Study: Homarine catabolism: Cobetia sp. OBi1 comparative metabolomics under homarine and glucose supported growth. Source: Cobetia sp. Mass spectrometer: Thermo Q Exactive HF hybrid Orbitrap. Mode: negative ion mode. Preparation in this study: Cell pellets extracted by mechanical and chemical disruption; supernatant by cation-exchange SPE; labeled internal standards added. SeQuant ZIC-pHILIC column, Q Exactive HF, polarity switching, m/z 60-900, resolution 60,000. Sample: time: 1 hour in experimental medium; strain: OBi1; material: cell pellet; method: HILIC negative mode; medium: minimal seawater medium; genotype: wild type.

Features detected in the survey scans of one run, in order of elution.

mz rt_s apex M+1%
121.028 428 1.2e5 -
208.934 428 8.0e4 -
137.035 428 6.1e4 -
272.883 428 5.0e4 -
194.905 429 2.8e5 -
232.924 429 2.8e5 -
131.083 429 2.6e5 -
235.953 429 2.2e5 -
174.954 429 1.7e5 -
313.931 429 9.9e4 -
61.002 429 9.0e4 -
320.085 429 6.8e4 -
195.905 429 5.1e4 -
332.884 429 4.6e4 -
236.953 429 3.1e4 -
176.929 429 3.1e4 -
120.030 429 3.1e4 -
173.957 430 2.7e5 17
125.046 430 8.1e4 -
155.946 430 7.7e4 -
212.131 430 7.3e4 -
257.089 430 2.5e5 -
164.035 430 5.4e4 -
320.011 430 3.8e4 -
170.996 432 7.7e4 -
94.963 432 4.3e4 -
560.875 432 4.1e4 -
187.072 432 3.7e4 -
171.102 432 3.4e4 -
210.932 432 3.3e4 -
116.034 433 4.6e4 -
256.167 433 3.2e4 -
77.968 433 7.7e4 -
179.056 433 5.6e4 -
178.996 434 6.7e4 -
240.997 434 4.8e4 -
158.016 434 4.1e4 -
103.014 435 3.0e4 -
131.035 436 9.3e4 -
337.016 436 5.1e4 -
